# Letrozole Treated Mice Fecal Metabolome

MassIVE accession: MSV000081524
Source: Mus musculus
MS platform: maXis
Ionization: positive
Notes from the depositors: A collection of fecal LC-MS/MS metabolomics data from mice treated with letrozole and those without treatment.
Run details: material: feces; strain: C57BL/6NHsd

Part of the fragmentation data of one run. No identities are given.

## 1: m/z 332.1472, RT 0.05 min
105.0290:72%
106.0337:9%
149.0559:100%
150.0588:12%
151.0604:3%

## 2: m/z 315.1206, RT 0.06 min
105.0290:100%
106.0330:12%
149.0561:66%
150.0571:5%

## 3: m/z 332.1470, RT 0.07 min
105.0294:53%
106.0330:7%
149.0560:100%
150.0591:12%
303.1840:2%

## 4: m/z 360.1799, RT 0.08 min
77.0338:5%
105.0292:100%
106.0321:14%
163.0730:41%

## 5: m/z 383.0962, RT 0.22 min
105.0291:79%
106.0300:4%
149.0560:100%
150.0583:8%
163.0220:2%
181.0307:9%
182.0329:2%
183.0276:5%
189.0390:5%
199.0418:33%
200.0449:4%
201.0400:4%
207.0484:7%
225.0568:15%
226.0654:3%
251.0749:3%
253.0537:3%
269.0853:2%
333.2420:3%
355.1013:9%

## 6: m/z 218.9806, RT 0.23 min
98.9738:9%
108.9573:7%
109.9594:6%
116.9841:9%
126.9689:14%
127.9681:6%
128.9662:11%
134.9943:12%
135.9968:3%
144.9795:17%
146.9792:5%
153.0079:29%
154.0072:12%
155.0058:3%
162.9904:100%
163.9917:26%
164.9894:13%
181.0004:11%
182.0012:3%
190.9872:11%
192.9943:4%
218.9816:6%

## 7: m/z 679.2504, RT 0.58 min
163.0699:1%
243.0947:1%
337.1024:37%
338.1046:8%
339.1091:1%
365.1342:100%
366.1355:17%
367.1416:3%

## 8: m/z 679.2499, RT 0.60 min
337.1026:42%
338.1052:12%
365.1342:100%
366.1374:20%
367.1378:3%

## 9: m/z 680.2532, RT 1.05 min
337.1031:53%
338.1067:9%
339.1046:2%
365.1340:100%
366.0958:1%
366.1389:22%
367.1402:2%

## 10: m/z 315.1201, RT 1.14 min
77.0326:2%
99.0856:2%
105.0289:100%
106.0332:9%
114.0883:2%
117.0509:1%
133.0451:2%
133.0749:2%
134.0725:2%
146.0598:2%
149.0558:79%
150.0597:15%
181.0567:2%
191.0004:1%
193.0454:2%
197.9072:2%
201.0063:2%
217.1919:2%
222.9048:1%
249.1299:2%
254.0833:2%
264.9098:2%

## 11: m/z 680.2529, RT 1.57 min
152.0483:1%
193.0898:1%
243.0969:2%
284.1354:1%
325.0695:1%
337.1022:55%
337.1728:2%
338.1076:11%
339.1022:1%
363.2105:1%
365.1328:100%
366.1346:26%
367.1463:3%
383.7937:1%
386.8264:1%
399.9782:1%
406.8227:1%
469.0395:1%
541.7859:1%

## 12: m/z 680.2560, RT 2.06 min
213.1196:2%
243.1010:1%
335.2617:1%
337.1020:43%
337.1696:1%
338.1023:10%
365.1339:100%
365.2290:1%
366.0806:1%
366.1381:26%
367.1413:2%
368.1805:1%
388.9916:1%
389.8483:1%
403.0939:1%
405.7962:1%
407.0528:2%
475.0193:1%
488.5563:1%
500.9312:1%
594.7043:1%
600.0840:1%

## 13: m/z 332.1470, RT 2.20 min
77.0337:2%
105.0287:85%
105.0571:2%
106.0314:5%
127.1077:1%
149.0565:100%
149.0888:2%
149.1042:2%
150.0578:11%
150.9683:2%
159.0066:2%
181.0402:1%
183.0194:2%
184.1300:1%
194.8731:1%
194.9452:1%
215.0601:1%
231.0037:1%
277.0527:2%
279.2072:1%
285.0262:1%
297.2202:1%

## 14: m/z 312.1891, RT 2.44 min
91.0510:6%
105.0302:38%
149.0568:100%
149.1019:3%
163.1693:3%
164.0381:4%
169.0432:5%
193.0950:3%
194.9151:4%
220.8728:4%
230.0970:5%
239.0187:3%
240.0709:3%
246.7546:4%
250.0741:4%
269.0538:4%
270.0247:4%
301.0503:3%
310.2343:3%

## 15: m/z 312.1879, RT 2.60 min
77.0280:8%
105.0286:100%
109.0598:5%
109.0960:12%
120.0795:5%
125.0263:5%
128.0390:5%
149.0561:77%
152.0169:12%
161.0586:6%
167.0170:5%
167.0761:5%
190.0438:7%
195.0127:5%
199.1305:5%
199.9962:6%
211.1033:7%
213.1171:5%
233.1927:6%
236.0191:11%
254.0341:9%
280.0894:6%

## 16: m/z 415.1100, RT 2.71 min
117.0507:5%
124.0623:3%
162.0519:100%
162.0970:3%
163.0551:20%
164.0596:3%
164.1022:3%
175.0684:3%
177.0741:4%
183.0714:3%
185.0576:3%
190.0522:5%
195.0828:3%
208.0589:43%
209.0575:5%
213.0600:4%
215.0237:4%
236.1566:4%
252.1211:5%
275.0356:3%
363.2248:3%
365.1534:3%

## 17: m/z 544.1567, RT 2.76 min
114.0508:4%
134.0589:4%
151.1254:4%
154.0672:4%
162.0496:5%
189.0516:5%
196.1092:4%
208.0544:7%
213.1192:4%
214.1398:9%
215.1351:4%
231.1684:13%
248.9527:4%
251.1680:4%
266.1331:4%
276.2048:4%
300.1291:4%
332.0615:6%
337.1035:100%
338.1054:18%
339.1142:4%
405.9505:4%

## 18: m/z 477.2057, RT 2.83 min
80.0459:10%
100.0738:8%
130.0873:7%
134.0933:100%
135.0962:8%
151.1214:9%
188.1049:7%
194.0816:7%
195.1148:8%
197.1272:41%
208.0596:10%
223.1083:8%
245.0875:7%
251.0169:7%
263.0824:7%
270.0851:7%
271.0945:8%
283.0527:9%
356.1604:8%
387.1549:7%
394.0860:7%
411.9490:7%

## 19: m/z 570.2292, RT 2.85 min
118.0440:4%
127.0090:5%
144.0628:5%
155.1188:6%
167.0997:4%
182.1043:7%
188.0971:5%
208.0585:5%
230.0396:5%
241.1228:4%
249.0909:5%
253.0935:5%
256.1137:46%
257.1251:5%
260.1342:5%
337.1040:100%
338.1042:21%
339.0340:5%
365.1365:77%
366.0966:5%
366.1443:12%
509.7689:4%

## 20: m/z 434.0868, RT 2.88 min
128.0664:3%
144.0776:3%
162.0516:25%
163.0523:3%
202.0456:2%
208.0580:37%
209.0576:5%
213.1261:2%
227.0303:2%
227.0849:3%
230.0387:100%
246.0070:6%
248.0526:4%
249.0902:2%
252.1217:2%
264.0117:6%
269.0973:2%
282.0259:13%
300.0426:10%
301.1414:3%
327.1433:3%
426.1723:2%

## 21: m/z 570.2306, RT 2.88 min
162.0512:10%
163.0693:5%
164.1035:5%
166.0842:4%
178.0693:6%
192.0271:4%
208.0561:19%
213.1181:4%
245.0548:5%
256.1165:15%
257.1370:4%
278.1478:4%
317.1288:9%
337.0995:36%
338.1022:22%
356.0629:6%
365.0690:6%
365.1343:100%
366.1392:25%
371.1452:6%
431.1982:5%
567.7682:4%

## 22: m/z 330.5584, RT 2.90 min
105.0290:17%
136.0752:3%
149.0566:100%
150.0611:7%
162.0518:83%
163.0543:8%
199.9975:5%
202.0150:8%
208.0578:20%
218.0053:4%
220.0244:8%
236.0190:3%
238.0375:5%
246.0054:13%
254.0314:9%
256.0463:13%
264.0155:26%
265.0235:4%
267.1134:3%
282.0256:45%
283.0273:6%
300.0392:16%

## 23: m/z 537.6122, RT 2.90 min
149.0537:11%
162.0507:22%
163.0559:2%
208.0566:100%
209.0613:13%
246.0041:3%
264.0178:3%
282.0276:4%
293.1191:2%
300.0345:4%
315.1194:3%
329.1552:4%
331.0593:15%
337.0978:7%
440.2541:4%
441.2620:3%
453.0580:51%
454.0626:14%
471.0709:53%
472.0701:11%
473.0779:5%
489.0756:3%

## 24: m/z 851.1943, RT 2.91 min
208.0578:9%
230.0397:100%
231.0432:12%
232.0457:2%
331.0648:2%
434.0813:2%
436.1392:1%
437.0826:19%
438.0815:6%
439.0817:3%
440.1055:1%
455.0887:13%
456.0970:4%
457.0945:3%
471.0686:1%
471.0908:1%
544.1153:1%
644.1307:3%
645.1472:1%
646.1301:1%
661.1138:1%

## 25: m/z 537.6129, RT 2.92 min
149.0560:7%
162.0496:24%
190.0446:8%
208.0579:100%
209.0612:9%
282.0284:11%
294.2167:6%
300.0350:7%
311.1258:4%
331.0570:4%
332.1512:5%
334.0881:3%
337.1060:11%
346.0031:5%
364.1584:3%
440.2512:11%
441.2519:8%
453.0576:60%
454.0607:17%
455.0656:4%
471.0680:51%
472.0776:9%

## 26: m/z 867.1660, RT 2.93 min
145.0716:2%
208.0531:3%
230.0359:2%
264.0171:2%
282.0270:2%
335.0646:2%
362.1527:2%
447.7371:2%
453.0569:100%
454.0655:19%
454.2697:2%
455.0528:4%
457.0548:2%
470.9029:2%
471.0685:60%
472.0720:11%
473.0754:3%
489.0770:2%
560.2504:2%
617.9821:2%
660.1219:4%
661.1246:5%

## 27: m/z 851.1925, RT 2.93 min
85.0215:2%
208.0590:2%
230.0406:20%
231.0442:3%
427.1843:3%
436.0803:2%
436.1649:2%
437.0811:100%
438.0855:37%
439.0818:15%
440.0754:4%
447.2165:2%
455.0883:11%
456.0930:5%
457.0926:2%
471.0810:2%
477.6810:2%
485.1948:2%
540.6189:3%
576.2157:2%
644.1395:3%
808.0085:3%

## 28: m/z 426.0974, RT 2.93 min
144.0746:7%
162.0515:100%
163.0546:11%
180.9843:12%
190.0476:15%
190.0828:7%
198.0951:9%
208.0574:34%
209.0582:9%
217.0958:6%
219.0790:5%
222.0524:6%
222.1013:5%
282.0238:6%
294.1504:5%
300.1739:5%
365.0963:6%
367.1138:6%
385.1110:5%
409.0830:10%
413.0904:6%
419.0748:7%

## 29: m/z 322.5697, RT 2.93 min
107.0754:6%
123.0889:6%
148.0378:7%
149.1011:8%
162.0507:100%
163.0493:6%
186.0320:6%
190.0430:9%
202.0411:6%
207.1120:24%
208.0573:40%
220.0868:7%
222.0589:9%
238.0710:8%
240.0671:6%
241.0799:6%
249.0898:6%
256.0456:10%
264.0109:9%
277.2130:6%
280.1931:7%
282.0259:17%

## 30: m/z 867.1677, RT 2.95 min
208.0576:5%
218.0385:5%
230.0410:9%
246.0109:5%
310.1712:6%
376.1524:5%
400.1106:6%
401.0969:7%
411.6744:5%
453.0560:100%
454.0578:29%
469.0386:6%
471.0700:67%
472.0728:11%
480.2122:6%
482.2334:5%
520.1793:6%
555.6693:6%
572.2325:5%
614.3971:5%
641.0967:5%
736.3531:5%
